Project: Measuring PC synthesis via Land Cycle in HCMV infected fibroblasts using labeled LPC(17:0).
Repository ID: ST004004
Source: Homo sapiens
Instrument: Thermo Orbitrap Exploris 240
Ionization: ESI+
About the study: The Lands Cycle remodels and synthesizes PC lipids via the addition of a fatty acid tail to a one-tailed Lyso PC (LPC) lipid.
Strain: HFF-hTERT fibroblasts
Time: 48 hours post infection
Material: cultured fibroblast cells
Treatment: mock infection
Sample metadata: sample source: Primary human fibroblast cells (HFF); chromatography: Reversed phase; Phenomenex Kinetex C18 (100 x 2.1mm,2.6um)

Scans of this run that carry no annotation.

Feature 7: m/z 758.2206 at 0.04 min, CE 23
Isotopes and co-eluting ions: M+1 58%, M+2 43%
# ++++ (above 60% of base peak)
299.0613, 429.0887, 503.1076
# +++ (25-60%)
281.0506, 355.0703, 359.0276, 415.0364
# ++ (5-25%)
149.0450, 167.0553, 221.0846, 228.9656, 239.0952, 295.1029, 341.0189, 530.9568, 660.1592
# + (below 5%)
119.0842, 229.8720, 406.8776, 469.9814, 582.7582, 683.2203

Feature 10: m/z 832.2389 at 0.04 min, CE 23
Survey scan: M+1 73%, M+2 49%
# ++++ (above 60% of base peak)
355.0694
# ++ (5-25%)
88.9783, 93.8637, 103.9356, 134.8819, 177.8448, 221.0840, 225.0438, 239.0948, 281.0517, 299.0620, 383.9419, 415.0370, 429.0877, 447.4412, 450.3988, 531.4413, 825.4359

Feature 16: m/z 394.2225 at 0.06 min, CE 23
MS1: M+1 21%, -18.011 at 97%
# ++++ (above 60% of base peak)
51.9329, 73.0038, 105.0124, 151.0289, 203.1649, 272.1479, 343.9056

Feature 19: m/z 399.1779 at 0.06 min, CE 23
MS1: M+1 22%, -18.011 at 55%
# ++++ (above 60% of base peak)
399.1776
# + (below 5%)
50.9172, 85.0476, 140.9707, 184.0955

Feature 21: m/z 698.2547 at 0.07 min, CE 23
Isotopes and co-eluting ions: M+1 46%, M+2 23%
# ++++ (above 60% of base peak)
202.0893, 214.1947, 228.9673, 309.8110, 366.2139, 369.1198, 468.8399
# +++ (25-60%)
96.0569, 193.1753, 216.9367, 220.0165, 229.2888, 376.1855, 546.7182, 660.3944

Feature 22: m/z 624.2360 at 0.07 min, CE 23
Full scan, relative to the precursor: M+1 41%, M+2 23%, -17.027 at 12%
# ++++ (above 60% of base peak)
83.9899, 179.9859, 278.8387, 484.2831, 555.4968, 611.4739

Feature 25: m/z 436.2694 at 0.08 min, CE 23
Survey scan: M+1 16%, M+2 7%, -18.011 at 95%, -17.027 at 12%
# ++++ (above 60% of base peak)
202.0894
# +++ (25-60%)
74.9423, 145.8465, 192.8937, 257.1422, 258.2504, 370.7448

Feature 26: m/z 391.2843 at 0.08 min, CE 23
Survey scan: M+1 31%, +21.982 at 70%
# ++++ (above 60% of base peak)
202.0893
# +++ (25-60%)
88.9783, 123.1569, 132.9550, 140.8694, 210.1789, 306.2637

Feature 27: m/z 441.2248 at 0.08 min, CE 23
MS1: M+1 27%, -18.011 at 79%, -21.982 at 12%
# ++++ (above 60% of base peak)
441.2242
# ++ (5-25%)
202.0659
# + (below 5%)
114.9924, 228.9601, 228.9725, 286.1839, 328.1870

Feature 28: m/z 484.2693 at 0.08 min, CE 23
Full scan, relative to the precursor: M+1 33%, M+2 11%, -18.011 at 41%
# ++++ (above 60% of base peak)
484.2756
# +++ (25-60%)
205.1192, 247.1061, 335.0161, 467.7818
# ++ (5-25%)
88.9780, 206.9780

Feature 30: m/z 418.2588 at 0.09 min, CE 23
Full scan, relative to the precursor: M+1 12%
# ++++ (above 60% of base peak)
77.9017, 93.0029, 95.0699, 168.0450, 202.0893, 228.9710, 257.8007, 337.2542, 403.1819
# +++ (25-60%)
111.1250, 115.9024, 352.8893

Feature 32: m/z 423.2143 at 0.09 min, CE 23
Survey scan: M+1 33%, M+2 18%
# ++++ (above 60% of base peak)
423.2136
# ++ (5-25%)
53.5787, 82.3464, 89.7377, 113.4470, 180.4751, 213.0769
# + (below 5%)
91.6912, 151.5551

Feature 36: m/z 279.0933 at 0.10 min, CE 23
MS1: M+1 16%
# ++++ (above 60% of base peak)
279.0930
# ++ (5-25%)
228.9662
# + (below 5%)
145.8499, 188.9833

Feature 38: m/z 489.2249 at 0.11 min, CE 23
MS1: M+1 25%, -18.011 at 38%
# ++++ (above 60% of base peak)
489.2249
# ++ (5-25%)
64.9859, 88.9779, 228.9625, 242.8451, 450.5380

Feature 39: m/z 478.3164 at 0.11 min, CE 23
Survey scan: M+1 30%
# ++++ (above 60% of base peak)
211.1852, 248.2104, 255.2349, 266.0304

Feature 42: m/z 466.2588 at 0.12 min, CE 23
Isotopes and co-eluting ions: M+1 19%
# ++++ (above 60% of base peak)
202.0892, 228.9669
# +++ (25-60%)
250.2128, 294.2260, 382.1131

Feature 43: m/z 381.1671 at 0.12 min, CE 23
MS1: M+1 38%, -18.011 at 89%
# ++++ (above 60% of base peak)
381.1671
# ++ (5-25%)
74.9750, 100.9086, 140.1334, 238.0733

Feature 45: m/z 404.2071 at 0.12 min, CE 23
# ++++ (above 60% of base peak)
65.4141, 74.3673, 94.4250, 97.6708, 261.2440, 262.4870, 339.5914

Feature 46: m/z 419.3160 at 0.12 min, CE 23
# ++++ (above 60% of base peak)
202.0893, 329.3155
# +++ (25-60%)
77.8834, 82.1154, 287.1869, 293.1455, 340.9707, 362.6633, 398.7774

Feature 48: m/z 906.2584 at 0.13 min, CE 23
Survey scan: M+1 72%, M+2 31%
# ++++ (above 60% of base peak)
355.0698, 429.0876
# +++ (25-60%)
108.0501, 149.1904, 202.0892, 226.8798, 258.2647, 294.1718, 405.6633, 505.0219, 534.6426, 625.2154, 683.3890, 744.4018

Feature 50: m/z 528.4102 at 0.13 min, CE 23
# ++++ (above 60% of base peak)
202.0892
# +++ (25-60%)
140.9233, 269.2407, 300.7147

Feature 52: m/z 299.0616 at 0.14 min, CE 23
# ++++ (above 60% of base peak)
202.0894, 225.1267, 299.0623
# +++ (25-60%)
183.0812, 281.0511

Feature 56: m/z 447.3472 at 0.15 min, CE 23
# ++++ (above 60% of base peak)
56.0413, 67.0001, 75.0109, 88.9782, 109.9252, 170.0732, 228.9658, 306.2925

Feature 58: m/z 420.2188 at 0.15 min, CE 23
# ++++ (above 60% of base peak)
50.0140, 88.4028, 99.6945, 237.7649, 399.6544

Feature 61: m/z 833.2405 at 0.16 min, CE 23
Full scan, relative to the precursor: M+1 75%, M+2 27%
# ++++ (above 60% of base peak)
202.0893, 357.0656
# +++ (25-60%)
158.8093, 174.8989, 185.9296, 297.7683, 301.0581, 358.0657, 417.1588

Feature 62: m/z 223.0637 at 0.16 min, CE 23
# ++++ (above 60% of base peak)
223.0634
# ++ (5-25%)
54.0083, 72.9850, 97.0402, 113.9632

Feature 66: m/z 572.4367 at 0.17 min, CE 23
# ++++ (above 60% of base peak)
92.9983, 105.0997, 114.0148, 132.1391, 173.1971, 276.7758, 335.7177, 429.3551

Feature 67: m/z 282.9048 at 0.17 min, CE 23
# ++++ (above 60% of base peak)
202.0894
# +++ (25-60%)
68.9324, 128.1569

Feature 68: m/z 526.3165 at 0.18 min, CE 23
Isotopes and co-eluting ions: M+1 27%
# ++++ (above 60% of base peak)
73.0055, 112.0178, 150.9445, 228.9640, 248.0515, 416.1582, 508.0289
# +++ (25-60%)
56.9844

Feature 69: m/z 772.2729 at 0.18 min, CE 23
# ++++ (above 60% of base peak)
95.8764, 118.8646, 184.8848, 198.1705, 228.2755, 289.9088, 290.9879, 296.6752, 314.7691, 329.1342, 507.9973, 705.6047

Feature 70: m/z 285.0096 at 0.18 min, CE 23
# ++++ (above 60% of base peak)
126.9832, 263.7346

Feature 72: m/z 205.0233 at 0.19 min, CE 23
# ++++ (above 60% of base peak)
205.0231
# ++ (5-25%)
85.9520, 88.9781, 136.0016

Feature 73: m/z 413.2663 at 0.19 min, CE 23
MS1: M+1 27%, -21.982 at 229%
# ++++ (above 60% of base peak)
413.2654
# ++ (5-25%)
61.8885, 88.9781, 338.1611

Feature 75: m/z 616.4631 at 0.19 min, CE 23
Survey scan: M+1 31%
# ++++ (above 60% of base peak)
78.9911, 88.9781, 265.1160, 378.7622, 542.6018

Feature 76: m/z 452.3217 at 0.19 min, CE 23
# ++++ (above 60% of base peak)
51.7164, 65.0472, 69.7147, 72.6349, 122.4903, 137.1861, 145.3921, 164.3608, 170.1023, 181.7002, 195.9909

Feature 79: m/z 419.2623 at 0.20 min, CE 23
# ++++ (above 60% of base peak)
88.9783, 90.8754, 119.9860, 144.8493, 236.0767, 247.0963, 357.0924, 404.9136

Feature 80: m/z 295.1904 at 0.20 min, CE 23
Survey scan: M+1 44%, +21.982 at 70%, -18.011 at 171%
# ++++ (above 60% of base peak)
88.9780, 94.9301, 99.1276, 152.8596, 153.0604, 164.9206, 228.9650

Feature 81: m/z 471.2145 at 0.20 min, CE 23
# ++++ (above 60% of base peak)
471.2138
# ++ (5-25%)
75.9069, 78.0303, 113.0027, 228.9630, 244.9532, 395.1194

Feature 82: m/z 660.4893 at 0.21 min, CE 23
# ++++ (above 60% of base peak)
163.0535, 172.2228, 179.0334, 189.0084, 282.3541, 449.1373, 529.9435

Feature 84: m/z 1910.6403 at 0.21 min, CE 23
# ++++ (above 60% of base peak)
202.0894
# +++ (25-60%)
242.1758, 363.0721, 385.2843, 624.5137, 937.4304, 1107.1923, 1362.9503, 1897.1595

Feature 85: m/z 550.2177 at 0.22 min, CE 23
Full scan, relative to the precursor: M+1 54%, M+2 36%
# ++++ (above 60% of base peak)
108.0302, 225.8719, 312.2420, 383.8838, 392.2003, 548.0653

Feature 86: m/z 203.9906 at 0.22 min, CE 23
# ++++ (above 60% of base peak)
203.9906
# ++ (5-25%)
46.9027, 49.9116, 131.1308

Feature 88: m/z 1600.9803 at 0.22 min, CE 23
# ++++ (above 60% of base peak)
319.7239, 460.4517, 495.8498, 649.0590, 728.9421, 807.2557

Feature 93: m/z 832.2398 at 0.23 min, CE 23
# ++++ (above 60% of base peak)
355.0700
# +++ (25-60%)
299.0623
# ++ (5-25%)
107.9669, 137.9453, 221.0844, 228.9683, 239.0948, 281.0506, 359.0291, 415.0358, 429.0879, 483.3753, 515.9218

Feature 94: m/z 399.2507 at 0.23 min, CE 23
# ++++ (above 60% of base peak)
202.0777
# ++ (5-25%)
128.1128, 208.8577, 227.9568, 383.7939, 384.4699

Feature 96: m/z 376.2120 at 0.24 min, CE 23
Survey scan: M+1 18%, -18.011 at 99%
# ++++ (above 60% of base peak)
202.0775
# ++ (5-25%)
88.9784, 193.0049, 202.0678

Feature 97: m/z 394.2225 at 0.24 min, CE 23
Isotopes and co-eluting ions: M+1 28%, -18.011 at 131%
# ++++ (above 60% of base peak)
202.0778
# ++ (5-25%)
83.9078, 106.9714, 120.0923, 128.8760, 321.8615, 322.9615

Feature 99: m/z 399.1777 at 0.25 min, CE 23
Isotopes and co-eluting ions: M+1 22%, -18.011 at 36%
# ++++ (above 60% of base peak)
399.1778
# ++ (5-25%)
202.0779
# + (below 5%)
54.9591, 56.9284, 91.0614, 142.0522, 200.9907, 203.0817, 281.8570

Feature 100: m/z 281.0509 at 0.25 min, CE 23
# ++++ (above 60% of base peak)
202.0781
# +++ (25-60%)
281.0515
# ++ (5-25%)
151.8478

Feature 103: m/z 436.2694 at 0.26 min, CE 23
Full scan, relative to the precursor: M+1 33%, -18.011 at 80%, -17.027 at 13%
# ++++ (above 60% of base peak)
202.0781
# ++ (5-25%)
185.1123, 203.0815, 205.8905, 228.9628, 252.2113, 273.9260

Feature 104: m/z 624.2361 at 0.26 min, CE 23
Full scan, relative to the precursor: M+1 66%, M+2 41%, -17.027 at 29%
# ++++ (above 60% of base peak)
202.0776
# ++ (5-25%)
136.1138, 138.8711, 199.0123, 250.0232, 352.8448, 413.2388, 601.8819

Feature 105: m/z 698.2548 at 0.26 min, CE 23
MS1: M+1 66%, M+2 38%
# ++++ (above 60% of base peak)
202.0774
# +++ (25-60%)
239.0953
# ++ (5-25%)
96.8685, 105.0055, 135.1165, 221.0840, 260.0708

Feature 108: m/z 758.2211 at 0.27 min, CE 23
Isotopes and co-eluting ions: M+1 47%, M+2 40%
# ++++ (above 60% of base peak)
299.0618, 429.0894, 503.1073
# +++ (25-60%)
202.0778, 281.0506, 355.0694, 359.0278, 415.0363
# ++ (5-25%)
107.9671, 136.0709, 167.0556, 200.9581, 221.0845, 225.0432, 239.0950, 299.0819, 341.0190, 382.4541, 390.3597, 505.6804, 692.4972, 758.2197

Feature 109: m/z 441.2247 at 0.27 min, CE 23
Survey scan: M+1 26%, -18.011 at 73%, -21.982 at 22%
# ++++ (above 60% of base peak)
441.2246
# ++ (5-25%)
202.0779
# + (below 5%)
228.9645, 253.1675, 338.8573, 349.1367

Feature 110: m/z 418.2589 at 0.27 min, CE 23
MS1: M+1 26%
# ++++ (above 60% of base peak)
202.0780
# +++ (25-60%)
148.1302, 228.9656
# ++ (5-25%)
56.0044, 83.9328, 84.0622, 88.9784, 110.0415, 145.1216, 222.9596, 318.9732

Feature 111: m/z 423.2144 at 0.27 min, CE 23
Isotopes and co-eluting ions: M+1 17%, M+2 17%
# ++++ (above 60% of base peak)
423.2136
# +++ (25-60%)
202.0776
# ++ (5-25%)
185.0977, 311.0330

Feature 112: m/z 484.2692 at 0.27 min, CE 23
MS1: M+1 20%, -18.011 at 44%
# ++++ (above 60% of base peak)
484.2720
# ++ (5-25%)
88.9784, 93.9146, 203.0712, 370.8640

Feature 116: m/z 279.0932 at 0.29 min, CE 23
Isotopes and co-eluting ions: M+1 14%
# ++++ (above 60% of base peak)
279.0933
# + (below 5%)
50.3569, 63.6354, 65.4420, 93.1957, 93.4649, 112.7882, 114.9052, 131.5456, 250.0947

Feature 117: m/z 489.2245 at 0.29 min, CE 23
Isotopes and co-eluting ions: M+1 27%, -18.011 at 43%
# ++++ (above 60% of base peak)
489.2253
# ++ (5-25%)
217.1088
# + (below 5%)
73.0674, 104.8899, 114.0845

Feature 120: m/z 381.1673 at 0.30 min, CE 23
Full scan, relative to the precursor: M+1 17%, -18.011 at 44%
# ++++ (above 60% of base peak)
381.1673
# ++ (5-25%)
52.9969, 82.8806, 306.0736
